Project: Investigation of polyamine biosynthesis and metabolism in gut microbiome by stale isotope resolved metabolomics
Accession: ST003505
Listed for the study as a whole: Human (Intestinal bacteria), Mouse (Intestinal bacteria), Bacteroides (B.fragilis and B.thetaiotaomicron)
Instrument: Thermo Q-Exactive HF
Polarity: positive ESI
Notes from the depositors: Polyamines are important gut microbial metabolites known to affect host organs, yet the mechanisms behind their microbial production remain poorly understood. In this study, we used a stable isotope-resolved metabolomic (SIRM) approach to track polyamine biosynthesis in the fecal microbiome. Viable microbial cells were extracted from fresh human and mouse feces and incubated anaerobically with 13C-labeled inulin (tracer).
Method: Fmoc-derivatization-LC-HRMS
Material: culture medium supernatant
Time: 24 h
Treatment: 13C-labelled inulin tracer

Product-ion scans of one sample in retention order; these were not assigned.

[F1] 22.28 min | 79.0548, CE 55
Mass	50.016	51.024	53.039	54.043	55.019	61.011	63.999	77.039	79.055
Abundance	1	1	27	1	2	1	2	5	100

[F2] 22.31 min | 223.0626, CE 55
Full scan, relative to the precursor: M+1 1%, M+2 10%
Mass	55.935	73.047	79.022	81.001	91.058	92.056	93.037	93.070	114.073	151.024	169.034	171.014	190.999	196.975	207.031	209.011	210.011	214.985
Abundance	4	20	6	5	100	4	8	5	9	4	20	5	7	3	13	35	6	13

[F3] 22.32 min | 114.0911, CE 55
Mass	69.058
Abundance	100

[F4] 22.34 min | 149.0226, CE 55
Mass	67.731	71.262	74.733	79.526	87.562	104.438
Abundance	100	79	95	99	80	88

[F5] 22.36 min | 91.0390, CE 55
Mass	50.946	51.749	56.835	59.453	65.357
Abundance	88	100	95	80	82

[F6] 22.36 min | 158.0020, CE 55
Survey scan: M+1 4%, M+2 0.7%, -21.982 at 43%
Mass	55.935	71.930	72.938	78.998	90.948	97.008	106.992	107.951	108.958	113.964	120.024	125.003	125.961	128.951	135.945	146.961	148.018	153.956
Abundance	60	6	18	13	19	100	14	6	10	5	11	38	10	9	4	10	5	4

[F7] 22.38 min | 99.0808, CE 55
Mass	63.988	78.939	78.991	84.970	91.988
Abundance	98	100	89	97	94

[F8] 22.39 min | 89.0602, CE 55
Mass	56.335	62.171	62.259	78.388
Abundance	86	92	91	100

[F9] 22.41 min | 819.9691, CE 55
Mass	62.840	63.586	79.409	116.572	153.953	154.306	163.015	807.927
Abundance	72	77	90	81	100	88	97	95

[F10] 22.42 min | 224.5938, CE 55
Mass	64.995	74.356	81.576	118.450	210.471
Abundance	78	92	79	94	100

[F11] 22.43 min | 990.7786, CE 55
Mass	79.411	173.275	245.003	392.767
Abundance	82	78	92	100

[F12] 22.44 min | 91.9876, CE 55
Mass	51.418	54.170	54.308	63.255	86.141
Abundance	89	92	89	91	100

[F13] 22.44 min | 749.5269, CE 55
Mass	92.040	277.017	394.664	443.238	468.220
Abundance	77	76	93	83	100

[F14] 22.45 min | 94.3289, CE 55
Mass	67.038	84.040	92.795
Abundance	79	85	100

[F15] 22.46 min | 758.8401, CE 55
Mass	75.036	120.884	120.980	429.224	508.071	646.971
Abundance	55	64	70	82	81	100

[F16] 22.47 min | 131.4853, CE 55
Mass	70.521	71.158	83.529	87.620	101.201	101.589	107.233	115.696
Abundance	74	77	97	90	100	86	96	80

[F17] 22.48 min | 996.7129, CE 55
Mass	286.043	413.117	915.172	934.023
Abundance	76	90	99	100

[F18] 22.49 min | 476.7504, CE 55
Mass	79.151	79.578	83.213	84.826	88.753	129.853	198.008	209.642	262.111
Abundance	76	73	74	82	75	68	100	75	87

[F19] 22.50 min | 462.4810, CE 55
Mass	142.126	361.060	362.916	367.291
Abundance	86	93	89	100

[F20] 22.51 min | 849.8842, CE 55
Mass	61.073	77.022	395.272	513.912
Abundance	91	96	95	100

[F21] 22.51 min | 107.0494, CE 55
Mass	53.573	63.494	64.490	91.342	91.938
Abundance	82	84	87	100	87

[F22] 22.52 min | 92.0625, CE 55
Mass	56.219	68.614	69.678	75.731	84.471	90.288
Abundance	100	95	86	94	94	98

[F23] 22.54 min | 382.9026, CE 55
Mass	64.274	81.816	89.519	96.300	101.527	113.903	122.382	216.569	249.602	299.160	309.658
Abundance	98	92	100	75	73	82	74	94	72	85	81

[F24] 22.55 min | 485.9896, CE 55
Mass	63.888	196.968	206.220	215.256	253.175
Abundance	95	98	98	94	100

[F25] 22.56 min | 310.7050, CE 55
Mass	118.862	178.725	187.721	240.699	257.446	293.624	294.926	297.998
Abundance	91	100	76	78	91	84	87	94

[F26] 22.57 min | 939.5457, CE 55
Mass	67.989	115.985	148.830	360.417	444.187	829.890
Abundance	81	70	66	86	68	100

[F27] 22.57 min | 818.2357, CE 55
Mass	78.978	98.893	99.945	224.113	278.065	346.153	616.818	622.676
Abundance	71	73	68	78	71	81	79	100

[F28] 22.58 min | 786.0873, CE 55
Mass	99.137	184.800	602.594	715.520	729.423
Abundance	81	98	99	99	100

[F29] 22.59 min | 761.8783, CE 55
Mass	55.067	67.014	75.012	84.941	224.007	243.029	261.805	452.554	597.541
Abundance	60	62	85	76	74	78	82	100	91

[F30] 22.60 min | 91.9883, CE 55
Mass	50.689	63.335	67.911	67.955	69.099	71.494	78.856	82.326	86.480
Abundance	57	60	61	61	99	60	57	71	100

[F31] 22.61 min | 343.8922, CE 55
Mass	55.454	59.172	65.675	71.154	71.285	95.404	98.867	117.221	324.586
Abundance	92	85	100	77	84	79	94	91	89

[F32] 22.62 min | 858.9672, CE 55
Mass	127.779	263.272	290.279	766.245
Abundance	80	90	92	100

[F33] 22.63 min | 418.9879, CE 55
Mass	56.370	56.588	62.714	63.505	67.251	70.843	104.769	113.400	117.969	266.952
Abundance	71	80	90	78	82	77	87	100	100	77

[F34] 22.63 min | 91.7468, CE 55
Mass	50.020	82.441	85.859
Abundance	98	96	100

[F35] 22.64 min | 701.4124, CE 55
Mass	85.084	88.039	100.126	100.136	142.019	339.394	557.250	565.305
Abundance	87	64	90	76	75	100	91	81

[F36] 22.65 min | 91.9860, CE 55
Mass	61.627
Abundance	100

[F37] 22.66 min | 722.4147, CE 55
Mass	57.039	81.055	171.919	586.802
Abundance	78	95	88	100

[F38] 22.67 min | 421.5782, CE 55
Mass	60.291	62.646	64.028	69.781	89.831	249.876
Abundance	71	82	73	73	77	100

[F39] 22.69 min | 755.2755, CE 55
Mass	56.076	66.088	150.919	247.906	555.501	626.494
Abundance	62	70	69	77	100	84

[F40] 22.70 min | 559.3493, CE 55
Mass	78.961	144.171	188.119	409.683	465.840
Abundance	75	93	83	100	93

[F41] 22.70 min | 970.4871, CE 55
Mass	88.021	290.819	295.826	360.806
Abundance	92	91	100	94

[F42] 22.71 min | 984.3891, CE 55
Mass	72.137	96.881	108.592	136.504	237.178	256.574
Abundance	92	100	92	99	99	94

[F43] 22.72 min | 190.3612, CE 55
Mass	54.211	55.811	59.036	60.534	85.871	155.362
Abundance	97	75	77	77	100	93

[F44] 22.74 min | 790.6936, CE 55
Mass	69.076	93.924	165.075	167.837	270.329
Abundance	86	78	80	84	100

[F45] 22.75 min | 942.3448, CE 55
Mass	68.328	73.489	81.612	101.618	122.205	267.424	300.811	303.613	903.138
Abundance	71	81	82	81	93	80	88	88	100

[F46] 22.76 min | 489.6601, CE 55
Mass	62.026	64.953	176.834	239.165	254.775
Abundance	76	79	90	100	88

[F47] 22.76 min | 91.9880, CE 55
Mass	67.566	68.908	70.838	79.603	87.982
Abundance	78	94	100	87	87

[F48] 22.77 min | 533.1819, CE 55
Mass	54.939	179.069	401.859	482.757	495.081
Abundance	68	90	100	84	84

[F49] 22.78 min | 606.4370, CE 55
Mass	176.985	253.857	273.815	303.367	315.954	563.625	580.339
Abundance	80	96	87	88	85	97	100

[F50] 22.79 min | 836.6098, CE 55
Mass	95.945	253.118	282.997	379.441	564.629
Abundance	84	91	91	100	99

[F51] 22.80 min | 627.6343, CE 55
Mass	66.007	95.013	115.959	284.317
Abundance	79	87	91	100

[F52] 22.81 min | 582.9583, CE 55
Mass	50.227	51.882	63.170	66.790	75.836	82.340	83.780	87.314	118.240	180.341	191.466
Abundance	72	67	81	75	82	90	91	95	85	100	90

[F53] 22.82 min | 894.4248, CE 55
Mass	76.927	81.966	110.027	479.004	668.298
Abundance	68	92	68	97	100

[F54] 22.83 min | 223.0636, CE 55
Mass	124.925	166.867	185.702	208.183
Abundance	81	77	100	76

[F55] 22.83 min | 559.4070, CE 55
Mass	119.949	316.765	401.297	407.473
Abundance	100	80	86	81

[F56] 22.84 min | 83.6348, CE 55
Mass	57.513	59.045
Abundance	97	100

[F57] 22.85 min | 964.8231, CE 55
Mass	87.988	97.017	310.911	894.645
Abundance	94	86	91	100

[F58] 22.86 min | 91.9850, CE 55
Mass	69.647	81.106
Abundance	100	100

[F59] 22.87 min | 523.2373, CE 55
Mass	84.968	100.010	165.023	205.946	315.963	330.000	335.928
Abundance	89	100	88	94	90	86	94

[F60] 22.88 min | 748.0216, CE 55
Mass	100.896	140.984	143.978	415.132	494.041
Abundance	89	100	100	95	98
